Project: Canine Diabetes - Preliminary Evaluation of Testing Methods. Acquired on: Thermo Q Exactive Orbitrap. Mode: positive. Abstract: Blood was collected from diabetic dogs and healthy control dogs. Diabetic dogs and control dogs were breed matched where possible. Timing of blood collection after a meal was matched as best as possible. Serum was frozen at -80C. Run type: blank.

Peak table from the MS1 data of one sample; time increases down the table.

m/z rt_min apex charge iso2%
153.089 0.06 4.0e5 - -
171.062 0.06 3.6e5 - -
143.067 0.06 2.5e5 - -
127.061 0.06 4.3e5 - -
154.083 0.06 4.2e5 - -
153.052 0.06 3.2e5 - -
152.068 0.06 3.2e5 - -
156.051 0.06 3.1e5 - -
140.057 0.06 3.0e5 - -
137.057 0.06 2.4e5 - -
136.061 0.06 2.3e5 - -
115.061 0.06 2.1e5 - -
169.094 0.06 2.1e5 - -
168.099 0.06 2.0e5 - -
100.050 0.06 1.7e5 - -
103.061 0.06 1.6e5 - -
169.083 0.06 1.5e5 - -
151.072 0.06 1.4e5 - -
116.045 0.06 1.1e5 - -
836.614 0.06 4.6e5 1 -
792.591 0.06 3.6e5 - -
121.051 0.06 3.4e5 - -
125.082 0.06 3.1e5 - -
126.102 0.06 3.0e5 - -
794.563 0.06 2.7e5 - -
165.113 0.06 2.5e5 - -
217.978 0.06 2.5e5 - -
97.076 0.06 2.3e5 - -
126.128 0.06 2.2e5 - -
122.071 0.06 2.0e5 - -
140.082 0.06 1.7e5 - -
241.883 0.06 1.7e5 - -
209.945 0.06 1.6e5 - -
199.000 0.06 1.3e5 - -
280.915 0.06 1.1e5 - -
430.747 0.07 4.9e5 2 -
242.283 0.07 4.7e5 - -
132.035 0.07 4.7e5 - -
166.097 0.07 4.2e5 - -
478.329 0.07 4.1e5 - -
408.746 0.07 4.0e5 - -
108.518 0.07 3.8e5 - -
756.552 0.07 3.8e5 - -
78.999 0.07 3.7e5 - -
205.017 0.07 3.7e5 - -
120.015 0.07 3.6e5 - -
766.573 0.07 3.5e5 - -
444.762 0.07 3.2e5 - -
133.530 0.07 2.9e5 - -
254.915 0.07 2.7e5 - -
133.032 0.07 2.7e5 - -
228.007 0.07 2.6e5 - -
145.954 0.07 2.3e5 - -
142.991 0.07 2.2e5 - -
444.259 0.07 1.8e5 - -
165.983 0.07 1.8e5 - -
143.081 0.07 1.5e5 - -
119.517 0.07 1.3e5 - -
78.500 0.07 1.2e5 - -
132.102 0.07 1.1e5 - -
79.996 0.07 1.0e5 - -
91.008 0.07 4.9e5 - -
101.509 0.07 4.7e5 - -
92.503 0.07 4.4e5 - -
118.028 0.07 4.0e5 - -
163.990 0.07 3.8e5 - -
113.518 0.07 3.7e5 - -
70.991 0.07 3.7e5 - -
91.006 0.07 3.2e5 - -
185.982 0.07 2.5e5 - -
125.071 0.07 2.2e5 - -
115.086 0.07 2.0e5 - -
116.529 0.07 2.0e5 - -
118.527 0.07 1.8e5 - -
335.165 0.07 1.8e5 - -
123.091 0.07 1.7e5 - -
92.006 0.07 1.7e5 - -
96.514 0.07 1.6e5 - -
96.960 0.07 1.5e5 - -
82.019 0.07 1.4e5 - -
140.107 0.07 1.3e5 - -
327.917 0.07 4.9e5 - -
87.004 0.07 4.2e5 - -
138.495 0.07 4.1e5 - -
119.523 0.07 3.9e5 - -
168.987 0.07 3.7e5 - -
300.919 0.07 3.7e5 - -
234.956 0.07 3.6e5 - -
163.491 0.07 3.2e5 - -
100.932 0.07 2.8e5 - -
196.016 0.07 2.7e5 - -
77.001 0.07 2.7e5 - -
271.915 0.07 2.6e5 - -
131.974 0.07 2.6e5 - -
201.991 0.07 2.6e5 - -
147.976 0.07 2.5e5 - -
108.015 0.07 2.5e5 - -
312.942 0.07 2.4e5 - -
122.964 0.07 2.4e5 - -
126.033 0.07 2.3e5 - -
108.023 0.07 2.2e5 - -
155.974 0.07 2.2e5 - -
161.002 0.07 2.0e5 - -
117.529 0.07 1.2e5 - -
167.998 0.07 4.2e5 - -
149.988 0.07 4.0e5 - -
125.529 0.07 3.3e5 - -
139.018 0.07 3.1e5 - -
72.081 0.07 1.2e5 - -
152.477 0.07 9.9e4 - -
178.990 0.07 8.5e4 - -
119.013 0.08 3.4e5 - -
223.988 0.08 2.7e5 - -
126.972 0.08 2.7e5 - -
147.970 0.08 2.5e5 - -
131.081 0.08 1.7e5 - -
75.055 0.08 1.6e5 - -
115.964 0.08 1.5e5 - -
156.102 0.08 1.1e5 - -
104.070 0.08 1.1e5 - -
173.989 0.08 6.7e4 - -
156.966 0.08 1.9e5 - -
226.974 0.08 1.3e5 - -
162.001 0.08 9.5e4 - -
197.992 0.08 8.6e4 - -
214.003 0.08 6.9e4 - -
184.485 0.08 6.9e4 - -
86.024 0.09 9.0e4 - -
172.977 0.10 2.6e5 - -
97.040 0.10 1.6e5 - -
186.018 0.10 8.3e4 - -
114.073 0.11 1.3e5 - -
72.044 0.11 1.3e5 - -
142.086 0.12 1.6e5 - -
121.065 0.12 1.4e5 - -
193.973 0.12 6.9e4 - -
118.041 0.12 7.0e4 - -
80.049 0.12 1.7e5 - -
98.060 0.12 1.6e5 - -
76.039 0.12 1.4e5 - -
108.044 0.13 2.2e5 - -
96.044 0.13 1.1e5 - -
95.060 0.13 7.9e4 - -
255.943 0.13 7.6e4 - -
127.050 0.13 7.2e4 - -
122.060 0.13 1.7e5 - -
86.060 0.14 3.4e5 - -
125.035 0.14 6.9e4 - -
186.956 0.14 3.3e5 - -
84.044 0.14 2.2e5 - -
217.998 0.14 9.9e4 - -
144.102 0.15 1.1e5 - -
120.044 0.15 9.2e4 - -
117.066 0.15 7.3e4 - -
130.086 0.15 2.6e5 - -
110.060 0.15 1.2e5 - -
122.037 0.15 9.3e4 - -
105.045 0.15 7.6e4 - -
177.957 0.15 6.6e4 - -
83.049 0.15 2.6e5 - -
112.039 0.15 2.2e5 - -
113.034 0.15 2.0e5 - -
126.055 0.15 1.7e5 - -
124.039 0.15 1.5e5 - -
115.112 0.15 1.2e5 - -
97.065 0.16 4.5e5 - -
141.127 0.16 3.3e5 - -
89.060 0.16 1.6e5 - -
111.055 0.16 1.4e5 - -
157.158 0.16 1.0e5 - -
99.055 0.16 3.1e5 - -
161.050 0.16 1.3e5 - -
108.021 0.16 1.2e5 - -
163.045 0.16 1.8e5 - -
109.065 0.16 1.4e5 - -
167.143 0.16 1.1e5 - -
107.085 0.16 1.0e5 - -
176.972 0.17 4.4e5 - -
96.002 0.17 1.5e5 - -
123.055 0.17 1.2e5 - -
129.980 0.17 8.8e4 - -
169.158 0.17 1.1e5 - -
91.542 0.17 8.8e4 - -
123.117 0.18 2.9e5 - -
71.049 0.18 2.1e5 - -
113.529 0.18 1.0e5 - -
158.125 0.18 9.9e4 - -
94.065 0.18 8.8e4 - -
172.141 0.18 7.1e4 - -
81.070 0.18 2.9e5 - -
199.132 0.18 7.4e4 - -
107.049 0.18 1.6e5 - -
126.091 0.18 1.3e5 - -
75.063 0.18 8.6e4 - -
119.060 0.18 7.5e4 - -
109.101 0.19 4.9e5 1 -
102.091 0.19 4.8e5 - -
94.005 0.19 4.5e5 - -
185.153 0.19 2.8e5 1 -
100.076 0.19 2.4e5 - -
83.085 0.19 2.2e5 - -
169.122 0.19 2.2e5 - -
112.076 0.19 1.9e5 - -
167.106 0.19 1.5e5 - -
155.070 0.19 1.5e5 - -
129.066 0.19 1.1e5 - -
181.122 0.19 8.2e4 - -
103.075 0.19 1.5e5 - -
144.110 0.19 1.5e5 - -
136.076 0.19 6.7e4 - -
118.050 0.20 1.4e5 - -
97.101 0.20 1.3e5 - -
159.101 0.20 1.2e5 - -
114.063 0.20 7.5e4 - -
157.086 0.21 3.9e5 - -
111.044 0.21 3.7e5 - -
95.085 0.21 3.1e5 - -
149.036 0.21 1.8e5 - -
117.091 0.21 1.6e5 - -
183.138 0.21 1.1e5 - -
163.052 0.21 8.8e4 - -
126.099 0.21 8.6e4 - -
174.112 0.21 8.4e4 - -
185.117 0.21 1.4e5 - -
124.039 0.21 1.3e5 - -
148.039 0.21 8.0e4 - -
142.094 0.21 7.1e4 - -
133.042 0.21 7.1e4 - -
73.065 0.21 6.6e4 - -
153.127 0.22 2.8e5 - -
145.086 0.22 1.4e5 - -
121.101 0.22 1.1e5 - -
183.174 0.22 7.4e4 - -
125.060 0.22 4.3e5 - -
139.075 0.22 4.0e5 - -
88.039 0.22 3.3e5 - -
131.070 0.22 3.0e5 - -
153.091 0.22 2.6e5 - -
171.101 0.22 2.3e5 - -
137.132 0.22 1.2e5 - -
135.021 0.22 1.1e5 - -
169.086 0.22 1.1e5 - -
171.174 0.22 9.9e4 - -
135.117 0.22 8.8e4 - -
151.111 0.22 8.4e4 - -
120.039 0.22 7.3e4 - -
173.117 0.22 7.1e4 - -
193.989 0.22 6.6e4 - -
128.070 0.23 3.7e5 - -
199.169 0.23 1.7e5 - -
73.028 0.23 1.1e5 - -
159.065 0.23 6.8e4 - -
155.106 0.24 4.2e5 - -
155.143 0.24 1.8e5 - -
125.023 0.24 1.0e5 - -
183.101 0.24 6.8e4 - -
142.962 0.24 1.3e5 - -
128.078 0.24 8.0e4 - -
145.122 0.25 1.2e5 - -
159.138 0.25 6.7e4 - -
103.039 0.25 3.5e5 - -
141.054 0.25 1.5e5 - -
131.106 0.25 1.4e5 - -
137.096 0.25 1.1e5 - -
197.153 0.25 7.1e4 - -
116.070 0.26 4.0e5 - -
142.962 0.26 1.2e5 - -
117.542 0.26 8.9e4 - -
123.044 0.27 1.7e5 - -
124.039 0.27 1.3e5 - -
158.081 0.27 8.9e4 - -
160.096 0.27 8.8e4 - -
109.028 0.27 7.8e4 - -
142.050 0.27 7.0e4 - -
102.021 0.27 1.4e5 - -
152.947 0.27 1.1e5 - -
163.060 0.28 1.3e5 - -
102.055 0.28 4.1e5 - -
213.184 0.28 7.4e4 - -
144.065 0.29 1.5e5 - -
101.023 0.29 7.3e4 - -
143.070 0.29 4.4e5 - -
115.039 0.29 3.8e5 - -
127.039 0.29 2.4e5 - -
100.039 0.30 3.4e5 - -
104.034 0.30 1.7e5 - -
145.049 0.31 1.4e5 - -
124.039 0.32 1.1e5 - -
95.049 0.32 9.5e4 - -
177.979 0.33 3.5e5 - -
157.993 0.33 1.1e5 - -
219.006 0.33 6.8e4 - -
147.989 0.34 7.3e4 - -
124.039 0.39 1.1e5 - -
142.962 0.40 1.3e5 - -
120.077 0.42 1.8e5 - -
142.962 0.45 1.3e5 - -
126.027 0.46 6.9e4 - -
142.962 0.48 1.3e5 - -
131.045 0.49 7.2e4 - -
141.978 0.50 1.1e5 - -
181.010 0.55 3.9e5 - -
89.035 0.55 2.8e5 - -
204.968 0.55 1.4e5 - -
191.012 0.55 1.0e5 - -
107.950 0.55 9.3e4 - -
204.008 0.55 8.9e4 - -
185.968 0.55 7.9e4 - -
128.974 0.55 6.9e4 - -
222.037 0.55 6.9e4 - -
194.966 0.55 4.2e5 - -
204.026 0.55 4.1e5 1 -
161.997 0.55 3.6e5 - -
216.011 0.55 3.2e5 - -
194.042 0.55 2.8e5 - -
209.005 0.55 2.8e5 - -
247.943 0.55 2.7e5 - -
156.974 0.55 2.7e5 - -
190.029 0.55 2.7e5 - -
139.029 0.55 2.6e5 - -
165.045 0.55 2.6e5 - -
162.045 0.55 2.3e5 - -
137.050 0.55 1.8e5 - -
167.024 0.55 1.8e5 - -
186.033 0.55 1.8e5 - -
328.945 0.55 1.8e5 - -
163.018 0.55 1.7e5 - -
179.012 0.55 1.7e5 - -
158.999 0.55 1.6e5 - -
171.026 0.55 1.6e5 - -
189.044 0.55 1.5e5 - -
263.986 0.55 1.4e5 - -
199.000 0.55 1.2e5 - -
272.942 0.55 1.1e5 - -
234.951 0.55 1.1e5 - -
121.020 0.55 1.1e5 - -
72.986 0.55 1.1e5 - -
194.023 0.55 1.1e5 - -
356.940 0.55 1.1e5 - -
138.986 0.55 1.0e5 - -
131.005 0.55 9.9e4 - -
85.010 0.55 9.2e4 - -
281.997 0.55 8.8e4 - -
254.002 0.55 8.3e4 - -
200.049 0.55 8.3e4 - -
130.992 0.55 8.0e4 - -
212.052 0.55 6.5e4 - -
225.995 0.55 4.5e5 - -
149.014 0.55 4.2e5 - -
201.992 0.55 3.8e5 - -
179.990 0.55 3.8e5 - -
202.979 0.55 2.7e5 - -
208.954 0.55 2.3e5 - -
212.964 0.55 2.1e5 - -
162.981 0.55 2.1e5 - -
96.024 0.55 1.7e5 - -
177.008 0.55 1.6e5 - -
180.056 0.55 1.5e5 - -
173.998 0.55 1.4e5 - -
178.976 0.55 1.3e5 - -
300.936 0.55 1.2e5 - -
174.034 0.55 9.6e4 - -
132.065 0.55 9.4e4 - -
180.044 0.55 9.1e4 - -
235.979 0.55 9.0e4 - -
224.927 0.55 8.9e4 - -
180.008 0.55 7.9e4 - -
177.033 0.55 7.7e4 - -
202.028 0.55 7.3e4 - -
139.018 0.56 3.9e5 - -
235.992 0.56 1.3e5 - -
190.994 0.56 1.1e5 - -
249.981 0.56 8.5e4 - -
166.958 0.56 6.9e4 - -
93.055 0.56 6.5e4 - -
231.970 0.57 2.3e5 - -
196.961 0.57 8.5e4 - -
106.539 0.58 1.4e5 - -
91.024 0.58 2.7e5 - -
102.535 0.58 2.2e5 - -
91.524 0.58 1.6e5 - -
93.015 0.58 1.3e5 - -
82.014 0.58 7.9e4 - -
111.541 0.58 7.0e4 - -
139.987 0.58 7.0e4 - -
123.040 0.58 6.6e4 - -
140.030 0.58 5.0e5 - -
86.993 0.58 3.9e5 - -
139.497 0.58 3.8e5 - -
130.492 0.58 3.4e5 - -
104.008 0.58 3.4e5 - -
97.991 0.58 2.9e5 - -
182.902 0.58 2.9e5 - -
156.014 0.58 2.6e5 - -
98.471 0.58 2.4e5 - -
203.033 0.58 2.3e5 - -
100.029 0.58 2.2e5 - -
83.536 0.58 2.2e5 - -
129.979 0.58 2.1e5 - -
145.954 0.58 1.9e5 - -
